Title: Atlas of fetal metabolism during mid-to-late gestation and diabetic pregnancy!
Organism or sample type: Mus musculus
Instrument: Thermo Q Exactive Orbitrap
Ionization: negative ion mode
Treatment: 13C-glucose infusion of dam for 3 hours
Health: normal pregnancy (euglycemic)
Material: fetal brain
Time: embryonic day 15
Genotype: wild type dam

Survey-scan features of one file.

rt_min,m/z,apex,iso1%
6.79,195.0220,1.4e5,-
6.79,247.0394,1.3e5,-
6.79,300.0009,1.2e5,-
6.79,71.0124,1.2e5,-
6.79,209.9328,1.1e5,-
6.79,244.0220,1.1e5,-
6.79,195.0390,1.1e5,-
6.79,158.0420,1.1e5,-
6.79,131.0447,1.0e5,-
6.79,242.0767,1.0e5,-
6.79,256.0486,1.0e5,-
6.79,118.0537,9.7e4,-
6.79,263.0876,9.5e4,-
6.79,308.1144,9.5e4,-
6.79,242.0201,8.8e4,-
6.79,318.0112,7.7e4,-
6.79,241.9334,7.6e4,-
6.79,245.0941,7.5e4,-
6.79,311.1076,7.0e4,-
6.79,247.0494,6.9e4,-
6.79,242.0227,6.6e4,-
6.79,339.0728,5.6e4,-
6.79,211.9301,5.6e4,-
6.79,344.1086,4.3e4,-
6.79,313.0030,4.2e4,-
6.79,246.0188,4.1e4,-
6.79,184.9322,4.0e4,-
6.79,222.0236,3.9e4,-
6.79,216.0499,3.7e4,-
6.79,212.9271,3.5e4,-
6.79,215.0551,3.4e4,-
6.79,318.0627,3.2e4,-
6.79,171.0761,3.1e4,-
6.79,132.0286,2.9e4,-
6.79,94.9915,2.9e4,-
6.79,382.0611,2.7e4,-
6.79,336.8973,2.4e4,-
6.79,381.0829,2.2e4,-
6.85,385.1144,2.1e5,23
6.85,74.0232,2.0e5,-
6.85,399.0934,2.0e5,-
6.85,72.0076,2.0e5,-
6.85,300.1289,1.9e5,20
6.85,391.1080,1.9e5,-
6.85,395.0110,1.7e5,-
6.85,270.0281,1.5e5,-
6.85,146.0443,1.4e5,-
6.85,369.0148,1.2e5,-
6.85,276.0940,1.1e5,-
6.85,201.0698,8.8e4,-
6.85,241.9906,8.6e4,-
6.85,198.0599,8.4e4,-
6.85,226.9571,8.0e4,-
6.85,321.0960,8.0e4,-
6.85,184.0600,7.9e4,-
6.85,274.1765,7.7e4,-
6.85,328.1236,7.0e4,-
6.85,394.0147,6.5e4,-
6.85,119.0466,6.5e4,-
6.85,376.0043,6.2e4,-
6.85,226.9836,6.0e4,-
6.85,384.1182,6.0e4,-
6.85,377.1289,5.9e4,-
6.85,405.0871,5.9e4,-
6.85,245.0061,5.8e4,-
6.85,227.1024,5.5e4,-
6.85,306.0756,5.3e4,-
6.85,140.0314,5.1e4,-
6.85,114.0293,5.0e4,-
6.85,209.0654,4.9e4,-
6.85,321.0000,4.5e4,-
6.85,482.1160,4.5e4,-
6.85,391.1349,4.1e4,-
6.85,300.1191,4.0e4,-
6.85,190.9904,3.8e4,-
6.85,130.0131,3.7e4,-
6.85,386.0927,3.5e4,-
6.85,174.0070,3.4e4,-
6.85,94.9689,3.1e4,-
6.85,182.0209,2.9e4,-
6.85,331.0706,2.7e4,-
6.90,118.0631,2.2e5,-
6.90,195.0190,2.1e5,-
6.90,195.0800,2.0e5,-
6.90,118.0830,1.5e5,-
6.90,401.0557,1.5e5,-
6.90,309.0930,1.4e5,-
6.90,431.1027,1.2e5,-
6.90,182.9896,1.1e5,-
6.90,177.0391,6.9e4,-
6.90,366.1197,6.7e4,-
6.90,118.0435,5.0e4,-
6.90,449.1130,5.0e4,-
6.90,118.0400,4.6e4,-
6.90,375.1129,4.5e4,-
6.90,395.0623,3.7e4,-
6.90,341.0712,3.2e4,-
6.90,184.9515,3.1e4,-
6.95,190.0309,2.0e5,14
6.95,521.0314,1.8e5,-
6.95,314.0177,1.5e5,-
6.95,306.0854,1.3e5,-
6.95,443.1193,1.3e5,-
6.95,149.0440,1.1e5,-
6.95,195.1214,1.1e5,-
6.95,646.0460,1.0e5,-
6.95,272.9989,8.5e4,-
6.95,240.0172,6.7e4,-
6.95,585.1223,5.0e4,-
6.95,369.0660,4.8e4,-
7.01,123.9850,2.3e5,-
7.01,320.0644,1.9e5,-
7.01,231.0977,9.7e4,-
7.01,334.0801,8.9e4,-
7.01,168.0417,7.7e4,-
7.01,222.0608,6.2e4,-
7.01,327.0853,3.8e4,-
7.06,999.1062,1.8e5,-
7.06,207.9885,1.1e5,-
7.06,254.0331,7.0e4,-
7.11,248.9757,1.5e5,-
7.11,149.9851,8.9e4,-
7.11,128.0060,8.7e4,-
7.11,125.9652,7.4e4,-
7.11,253.0209,4.2e4,-
7.16,631.1393,2.2e5,-
7.16,334.0438,9.8e4,-
7.16,226.0474,9.4e4,-
7.16,106.9790,9.2e4,-
7.16,756.1511,7.8e4,-
7.16,299.1004,7.0e4,-
7.16,396.0171,7.0e4,-
7.16,286.9769,6.8e4,-
7.16,93.9711,6.7e4,-
7.16,294.0278,5.7e4,-
7.21,248.9815,2.0e5,-
7.21,167.9958,1.5e5,-
7.21,880.1481,1.2e5,-
7.21,721.0971,1.2e5,-
7.21,632.1151,1.1e5,-
7.21,423.0940,8.5e4,-
7.21,125.9859,7.7e4,-
7.25,88.0474,2.2e5,-
7.25,315.0491,2.2e5,-
7.25,248.9147,1.8e5,-
7.25,278.9974,1.7e5,-
7.25,88.0605,1.7e5,-
7.25,125.9634,1.0e5,-
7.25,88.0346,9.8e4,-
7.25,912.1272,8.0e4,-
7.25,88.0280,7.9e4,-
7.25,81.9513,7.8e4,-
7.25,300.1743,6.4e4,-
7.25,126.9984,5.4e4,-
7.25,73.5671,5.3e4,-
7.25,197.9742,4.6e4,-
7.25,272.0437,3.7e4,-
7.30,299.0311,2.1e5,-
7.30,236.0038,1.8e5,-
7.30,174.9931,1.7e5,-
7.30,211.0001,1.6e5,-
7.30,130.0761,1.5e5,-
7.30,761.1872,1.3e5,-
7.30,382.0612,8.9e4,-
7.30,78.9568,8.5e4,-
7.30,83.0123,6.6e4,-
7.30,311.0611,6.6e4,-
7.30,432.1265,6.5e4,-
7.30,116.0337,6.5e4,-
7.30,88.0025,4.2e4,-
7.30,278.0014,4.1e4,-
7.35,102.0181,2.2e5,-
7.35,152.0427,2.1e5,-
7.35,277.0578,2.1e5,-
7.35,112.9864,2.0e5,-
7.35,175.0055,1.9e5,-
7.35,175.0108,1.8e5,-
7.35,727.1521,1.4e5,-
7.35,341.1485,1.3e5,-
7.35,425.0526,1.3e5,-
7.35,175.0380,1.2e5,-
7.35,556.1213,1.2e5,-
7.35,562.1762,1.1e5,-
7.35,337.0881,1.0e5,-
7.35,304.0776,9.9e4,-
7.35,413.1548,9.1e4,-
7.35,319.0771,9.1e4,-
7.35,89.0359,7.9e4,-
7.35,321.1042,7.7e4,-
7.35,345.8816,7.0e4,-
7.35,201.0198,6.8e4,-
7.41,793.1689,2.3e5,43
7.41,88.0613,2.1e5,-
7.41,130.0773,2.0e5,-
7.41,477.1237,1.9e5,-
7.41,88.0176,1.9e5,-
7.41,276.1302,1.7e5,-
7.41,350.0675,1.6e5,-
7.41,145.0787,1.6e5,-
7.41,130.0657,1.6e5,-
